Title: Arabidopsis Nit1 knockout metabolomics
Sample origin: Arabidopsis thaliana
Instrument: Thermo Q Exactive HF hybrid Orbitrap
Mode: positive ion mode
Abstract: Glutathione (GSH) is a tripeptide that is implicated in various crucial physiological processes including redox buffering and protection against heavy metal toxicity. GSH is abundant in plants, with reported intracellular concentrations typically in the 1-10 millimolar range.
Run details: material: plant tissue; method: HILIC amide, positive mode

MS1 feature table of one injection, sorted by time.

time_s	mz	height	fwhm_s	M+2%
169	123.0805	7.0e6	6	-
169	146.0635	5.9e6	19	-
169	409.1836	2.3e6	6	-
169	151.0755	2.1e6	8	-
169	105.0700	1.7e6	8	-
169	219.1130	1.3e6	3	-
169	93.0700	1.2e6	8	-
169	85.0649	1.2e6	7	-
170	130.1227	2.7e6	3	-
170	207.1135	1.3e6	2	-
171	460.2908	5.7e6	2	-
171	432.2595	4.2e6	8	-
171	130.0863	2.4e6	1	-
171	282.1550	2.3e6	10	-
171	426.1610	2.0e6	6	-
171	369.1911	2.0e6	14	-
171	389.2064	1.4e6	7	-
171	350.2178	1.2e6	8	-
172	100.0758	7.8e6	7	-
172	86.0965	2.0e6	3	-
172	119.1068	2.2e6	5	-
172	176.0707	2.1e6	5	-
172	92.0370	1.4e6	3	-
173	146.0635	5.9e6	5	-
173	298.1863	5.6e6	6	-
173	381.1143	4.9e6	9	-
173	346.0772	4.5e6	9	-
173	165.1275	4.1e6	11	-
173	192.0504	3.9e6	9	-
173	200.0919	3.2e6	6	-
173	281.1597	2.7e6	5	-
173	196.0641	2.1e6	18	-
173	149.1174	2.0e6	5	-
173	280.1030	1.8e6	9	-
173	176.0378	1.7e6	10	-
173	328.0666	1.6e6	8	-
173	165.0912	1.5e6	8	-
173	137.0962	1.4e6	9	-
173	227.1643	3.8e6	8	-
173	224.0768	3.0e6	17	-
173	193.1589	3.0e6	6	-
173	118.1227	2.9e6	3	-
175	241.1436	5.7e6	6	-
175	135.1169	5.5e6	5	-
175	175.1483	4.2e6	6	-
175	81.0336	4.0e6	7	-
175	129.1023	2.9e6	8	-
175	284.1131	2.5e6	7	-
175	223.1331	2.3e6	6	-
175	427.1731	2.1e6	6	-
175	113.0598	2.1e6	5	-
175	299.0529	1.6e6	7	-
175	167.0704	1.4e6	6	-
175	296.1707	1.4e6	10	-
175	189.0395	1.2e6	16	-
175	302.1237	1.2e6	8	-
176	369.1184	9.2e6	7	-
176	198.1127	2.4e6	5	-
176	390.1761	1.3e6	7	-
176	373.1285	1.2e6	8	-
176	95.0605	1.9e6	2	-
177	204.1134	6.7e6	3	-
177	193.0862	1.8e6	6	-
177	61.0844	3.9e6	2	-
177	563.2968	1.7e6	2	-
177	182.1501	3.0e6	2	-
177	446.2752	2.5e6	2	-
177	275.1968	1.3e6	2	-
177	145.0524	1.3e6	2	-
177	199.0602	1.2e6	5	-
178	97.0762	3.0e6	2	-
178	124.0870	1.9e6	17	-
178	180.1021	1.9e6	3	-
178	129.1023	1.8e6	2	-
179	114.0914	1.2e6	3	-
179	100.1122	3.1e6	2	-
179	139.9148	2.0e6	10	-
179	114.0551	1.3e6	6	-
179	130.0652	1.3e6	3	-
179	197.1174	1.2e6	8	-
180	104.3992	2.7e6	2	-
180	105.4159	3.0e6	4	-
181	279.2591	5.0e6	2	-
181	103.8149	4.2e6	3	-
182	416.4424	2.7e6	4	-
182	416.4231	2.6e6	4	-
182	416.4328	5.1e6	3	-
182	108.1321	4.7e6	4	-
182	102.8208	3.2e6	4	-
182	105.4176	3.0e6	4	-
182	102.8222	2.7e6	4	-
183	104.1128	6.7e6	5	-
183	104.1139	4.2e6	6	-
185	286.2744	6.0e6	3	-
185	216.1232	5.9e6	5	-
185	133.0793	2.5e6	3	-
185	148.1140	1.7e6	3	-
185	268.2638	1.4e6	2	-
185	197.1175	1.4e6	5	-
185	120.0843	1.2e6	3	-
185	103.0579	8.7e6	3	-
185	100.0758	8.2e6	8	-
185	103.8158	1.2e6	3	-
186	224.0768	2.1e6	11	-
186	302.1237	1.9e6	5	-
186	144.1133	1.3e6	3	-
187	180.0868	3.3e6	9	-
187	85.0285	2.0e6	3	-
188	355.1027	1.1e7	5	3
188	100.0758	1.0e7	4	-
188	193.0498	7.0e6	5	-
188	227.1643	6.4e6	5	-
188	310.1499	4.2e6	4	-
188	305.1499	3.2e6	13	-
188	85.0762	3.2e6	2	-
188	427.1731	2.8e6	5	-
188	242.0871	2.3e6	18	-
188	381.1143	2.1e6	5	-
188	176.0378	1.9e6	16	-
188	346.0773	1.8e6	5	-
188	389.2181	1.7e6	5	-
188	373.1286	1.5e6	5	-
188	296.1706	1.3e6	4	-
188	92.0370	1.3e6	2	-
188	173.1326	1.2e6	5	-
188	284.1132	1.2e6	3	-
188	192.0504	1.2e6	15	-
188	99.0918	4.4e6	3	-
189	158.0271	4.9e6	4	5
189	141.0005	2.1e6	11	-
189	145.0497	1.9e6	9	-
189	127.0391	1.3e6	11	-
190	83.0856	5.5e6	3	-
190	210.0973	2.0e6	6	-
190	175.0603	7.0e6	6	-
190	486.2339	4.1e6	3	-
190	72.0809	3.9e6	2	-
190	263.1791	1.7e6	3	-
190	196.0971	1.4e6	3	-
191	118.0652	2.9e6	10	-
192	72.0809	4.2e6	2	-
192	83.0605	2.4e6	4	-
193	123.1169	5.0e6	6	-
193	118.0652	4.4e6	2	-
193	119.0527	3.9e6	8	-
193	223.1331	2.7e6	8	-
193	85.0285	2.2e6	7	-
193	165.0774	2.1e6	10	-
193	204.0869	1.5e6	7	-
193	172.0606	1.4e6	6	-
193	241.1434	1.2e6	11	-
193	354.0680	6.8e6	7	8
193	133.0318	3.8e6	2	-
193	409.1837	1.3e6	7	-
194	129.1023	6.3e6	5	-
194	348.1658	1.8e6	6	-
194	128.1071	1.4e6	6	-
194	146.0635	6.9e6	19	-
194	353.1922	6.4e6	6	-
194	191.1432	5.4e6	14	-
194	174.1126	4.3e6	6	-
194	69.0449	3.9e6	4	-
194	192.0655	2.9e6	7	-
194	198.0876	2.3e6	8	-
194	116.0707	1.8e6	14	-
194	166.0700	1.6e6	8	-
194	291.1741	1.6e6	4	-
194	84.0809	1.3e6	4	-
194	109.1013	1.3e6	12	-
194	324.1081	1.4e6	8	-
195	200.0919	6.4e6	6	-
195	90.0550	2.7e6	2	-
195	89.0421	1.2e6	2	-
196	378.1763	1.1e7	6	-
196	129.1023	7.6e6	3	-
196	118.0652	5.1e6	10	-
196	184.0971	4.0e6	5	-
196	120.0445	4.0e6	6	-
196	418.2075	3.2e6	8	-
196	144.0445	2.2e6	9	-
196	362.0640	1.8e6	5	-
196	404.1922	1.8e6	6	-
196	199.0965	1.8e6	9	-
196	246.1145	1.7e6	4	-
196	92.0370	1.3e6	7	-
196	98.0240	1.3e6	3	-
196	100.0394	1.2e6	10	-
196	94.0653	1.2e6	6	-
196	399.1056	1.2e6	6	-
196	371.2068	2.6e6	11	-
196	100.0758	9.3e6	2	-
196	221.1161	3.3e6	6	-
197	85.0761	6.2e6	2	-
197	379.1799	1.9e6	6	-
197	300.1082	1.4e6	6	-
197	128.0819	5.5e6	1	-
197	220.0981	1.4e6	6	-
198	158.0272	5.8e6	5	-
198	100.0758	8.2e6	2	-
199	158.1540	2.9e6	4	-
